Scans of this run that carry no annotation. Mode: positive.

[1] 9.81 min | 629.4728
#1 84.999 = 5
#2 149.107 = 4
#3 161.074 = 5
#4 161.112 = 9
#5 163.127 = 5
#6 171.096 = 4
#7 175.089 = 6
#8 191.162 = 7
#9 203.169 = 5
#10 205.143 = 4
#11 209.172 = 5
#12 237.207 = 4
#13 291.127 = 6
#14 297.181 = 5
#15 309.210 = 5
#16 311.213 = 7
#17 355.063 = 8
#18 357.204 = 11
#19 369.344 = 6
#20 370.198 = 6
#21 370.286 = 5
#22 371.211 = 32
#23 372.215 = 7
#24 373.224 = 55
#25 374.228 = 9
#26 375.211 = 8
#27 375.244 = 5
#28 567.440 = 5
#29 571.495 = 5
#30 613.457 = 6
#31 626.446 = 14
#32 626.534 = 93
#33 627.333 = 5
#34 627.459 = 75
#35 627.543 = 55
#36 629.472 = 100

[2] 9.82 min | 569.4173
#1 97.075 = 1
#2 123.016 = 1
#3 133.080 = 1
#4 145.077 = 1
#5 161.111 = 1
#6 168.082 = 2
#7 197.061 = 1
#8 205.095 = 1
#9 239.109 = 1
#10 277.167 = 1
#11 282.263 = 1
#12 283.272 = 1
#13 297.176 = 1
#14 311.152 = 1
#15 311.190 = 1
#16 311.296 = 1
#17 313.164 = 2
#18 313.202 = 2
#19 313.257 = 1
#20 314.264 = 1
#21 315.183 = 10
#22 316.188 = 4
#23 317.196 = 4
#24 341.199 = 2
#25 349.194 = 1
#26 511.407 = 1
#27 513.392 = 1
#28 531.393 = 1
#29 566.386 = 1
#30 566.419 = 1
#31 566.464 = 1
#32 566.512 = 1
#33 566.626 = 1
#34 567.403 = 4
#35 567.440 = 6
#36 569.417 = 100

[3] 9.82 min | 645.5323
#1 93.041 = 4
#2 97.073 = 5
#3 121.076 = 6
#4 126.007 = 5
#5 256.247 = 7
#6 262.240 = 44
#7 263.241 = 8
#8 264.256 = 82
#9 265.259 = 21
#10 280.251 = 45
#11 281.255 = 10
#12 282.263 = 4
#13 325.209 = 5
#14 327.216 = 4
#15 341.195 = 5
#16 387.206 = 5
#17 387.244 = 11
#18 500.480 = 61
#19 501.483 = 24
#20 502.495 = 98
#21 503.499 = 33
#22 504.501 = 7
#23 518.490 = 69
#24 519.492 = 16
#25 520.506 = 100
#26 521.509 = 41
#27 522.517 = 9
#28 582.455 = 4
#29 583.471 = 25
#30 584.481 = 6
#31 585.483 = 6
#32 587.424 = 4
#33 625.513 = 4
#34 627.525 = 5
#35 642.477 = 11
#36 643.493 = 61

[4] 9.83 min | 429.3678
#1 81.041 = 2
#2 135.057 = 2
#3 135.092 = 3
#4 137.073 = 4
#5 139.052 = 3
#6 149.074 = 15
#7 151.052 = 5
#8 159.097 = 3
#9 163.091 = 20
#10 165.071 = 100
#11 166.075 = 10
#12 167.051 = 11
#13 173.074 = 3
#14 173.111 = 2
#15 175.056 = 3
#16 175.092 = 8
#17 177.072 = 17
#18 177.110 = 3
#19 179.090 = 4
#20 189.108 = 2
#21 191.089 = 16
#22 193.066 = 2
#23 201.109 = 5
#24 203.090 = 3
#25 205.106 = 15
#26 206.106 = 2
#27 207.085 = 3
#28 215.128 = 2
#29 219.122 = 8
#30 233.139 = 7
#31 289.205 = 3
#32 367.181 = 4
#33 401.332 = 2
#34 427.206 = 5
#35 427.293 = 3
#36 429.367 = 13

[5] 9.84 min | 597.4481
#1 121.076 = 1
#2 133.077 = 1
#3 149.112 = 1
#4 159.096 = 2
#5 175.131 = 1
#6 177.110 = 1
#7 179.122 = 1
#8 237.059 = 2
#9 238.237 = 3
#10 277.167 = 3
#11 278.176 = 1
#12 280.251 = 2
#13 297.277 = 3
#14 305.239 = 1
#15 313.263 = 2
#16 325.206 = 1
#17 337.168 = 4
#18 338.173 = 5
#19 339.184 = 8
#20 339.289 = 6
#21 340.189 = 2
#22 340.293 = 2
#23 341.199 = 11
#24 342.206 = 2
#25 343.215 = 11
#26 344.221 = 3
#27 345.232 = 2
#28 459.375 = 2
#29 535.406 = 1
#30 539.409 = 1
#31 581.452 = 3
#32 583.467 = 2
#33 594.427 = 2
#34 594.455 = 3
#35 595.433 = 26
#36 597.448 = 100

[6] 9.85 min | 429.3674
#1 71.055 = 2
#2 95.057 = 3
#3 135.057 = 4
#4 137.074 = 6
#5 139.053 = 2
#6 149.074 = 12
#7 151.053 = 5
#8 159.097 = 4
#9 163.091 = 21
#10 164.097 = 4
#11 165.070 = 100
#12 166.074 = 10
#13 167.051 = 6
#14 173.074 = 3
#15 173.113 = 3
#16 175.092 = 6
#17 177.072 = 23
#18 177.109 = 4
#19 178.074 = 3
#20 179.089 = 3
#21 187.093 = 5
#22 189.072 = 2
#23 189.109 = 3
#24 191.088 = 17
#25 192.093 = 3
#26 201.109 = 4
#27 205.105 = 19
#28 219.120 = 10
#29 233.138 = 5
#30 247.152 = 3
#31 289.204 = 3
#32 303.222 = 3
#33 401.334 = 3
#34 427.200 = 3
#35 427.297 = 2
#36 429.367 = 12

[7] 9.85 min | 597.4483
#1 95.058 = 1
#2 121.077 = 1
#3 237.058 = 1
#4 238.241 = 1
#5 277.167 = 1
#6 280.252 = 1
#7 291.144 = 1
#8 297.280 = 1
#9 313.266 = 1
#10 323.193 = 1
#11 325.202 = 1
#12 337.167 = 3
#13 337.205 = 1
#14 338.172 = 2
#15 339.180 = 4
#16 339.287 = 2
#17 340.188 = 1
#18 340.299 = 1
#19 341.202 = 9
#20 342.206 = 2
#21 343.214 = 4
#22 344.217 = 1
#23 345.227 = 1
#24 459.374 = 2
#25 539.404 = 1
#26 555.477 = 1
#27 556.485 = 1
#28 579.438 = 1
#29 581.449 = 2
#30 583.468 = 1
#31 584.476 = 1
#32 594.420 = 1
#33 594.446 = 1
#34 595.349 = 1
#35 595.432 = 10
#36 597.448 = 100

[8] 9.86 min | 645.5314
#1 81.040 = 3
#2 95.058 = 3
#3 107.060 = 2
#4 109.074 = 5
#5 121.077 = 6
#6 126.008 = 3
#7 135.093 = 3
#8 256.251 = 5
#9 262.239 = 26
#10 263.241 = 5
#11 264.254 = 71
#12 265.258 = 16
#13 266.260 = 2
#14 280.250 = 29
#15 281.255 = 7
#16 282.262 = 3
#17 327.218 = 4
#18 387.243 = 5
#19 389.256 = 2
#20 500.478 = 40
#21 501.482 = 21
#22 502.495 = 93
#23 503.499 = 32
#24 504.503 = 4
#25 518.490 = 47
#26 519.493 = 14
#27 520.505 = 100
#28 521.507 = 31
#29 522.513 = 6
#30 583.464 = 6
#31 584.473 = 3
#32 625.505 = 3
#33 627.522 = 4
#34 642.474 = 5
#35 643.488 = 16

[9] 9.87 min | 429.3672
#1 95.057 = 3
#2 121.077 = 4
#3 135.057 = 3
#4 137.073 = 6
#5 139.050 = 3
#6 149.075 = 13
#7 151.055 = 2
#8 159.094 = 2
#9 163.091 = 15
#10 164.094 = 3
#11 165.071 = 100
#12 166.074 = 9
#13 173.114 = 2
#14 175.092 = 7
#15 177.072 = 15
#16 177.106 = 3
#17 178.073 = 3
#18 179.088 = 3
#19 186.085 = 2
#20 187.092 = 4
#21 189.108 = 4
#22 191.088 = 13
#23 201.110 = 4
#24 205.105 = 17
#25 206.108 = 2
#26 215.127 = 2
#27 219.123 = 10
#28 233.140 = 3
#29 247.152 = 3
#30 289.202 = 2
#31 303.219 = 3
#32 427.202 = 3
#33 427.294 = 3
#34 429.367 = 14

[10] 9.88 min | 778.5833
#1 184.055 = 2
#2 350.298 = 1
#3 414.303 = 1
#4 775.570 = 1
#5 776.575 = 1
#6 778.583 = 100

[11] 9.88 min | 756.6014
#1 96.053 = 2
#2 97.074 = 3
#3 147.097 = 3
#4 184.054 = 4
#5 247.227 = 4
#6 259.228 = 17
#7 260.229 = 3
#8 264.255 = 2
#9 276.256 = 100
#10 277.260 = 22
#11 282.264 = 2
#12 294.267 = 9
#13 295.271 = 3
#14 300.278 = 18
#15 301.281 = 4
#16 338.294 = 3
#17 366.331 = 5
#18 378.328 = 3
#19 396.339 = 14
#20 397.345 = 4
#21 546.522 = 3
#22 558.522 = 29
#23 559.525 = 13
#24 560.535 = 9
#25 561.541 = 3
#26 576.532 = 16
#27 577.538 = 8
#28 578.542 = 2
#29 689.555 = 2
#30 738.589 = 9
#31 739.589 = 5
#32 753.553 = 8
#33 754.553 = 4

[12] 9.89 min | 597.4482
#1 99.017 = 2
#2 109.072 = 1
#3 131.060 = 2
#4 135.094 = 2
#5 137.108 = 2
#6 187.127 = 2
#7 238.233 = 1
#8 245.136 = 1
#9 249.129 = 2
#10 276.257 = 3
#11 277.171 = 3
#12 278.165 = 1
#13 279.215 = 1
#14 323.192 = 1
#15 325.208 = 1
#16 339.182 = 8
#17 339.291 = 2
#18 340.189 = 2
#19 341.198 = 14
#20 342.203 = 6
#21 343.216 = 11
#22 344.219 = 4
#23 345.229 = 6
#24 459.379 = 3
#25 533.410 = 1
#26 539.402 = 3
#27 539.474 = 7
#28 540.407 = 1
#29 555.465 = 2
#30 556.465 = 1
#31 581.455 = 7
#32 582.460 = 2
#33 583.470 = 9
#34 594.421 = 3
#35 595.434 = 28
#36 597.448 = 100

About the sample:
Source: Sarcophyton glaucum
MS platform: maXis
This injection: extract: dichloromethane-methanol (1:1); material: soft coral, dried; method: C18 reverse phase, ESI positive, maXis; setting: marine, 5-30 m depth
Project: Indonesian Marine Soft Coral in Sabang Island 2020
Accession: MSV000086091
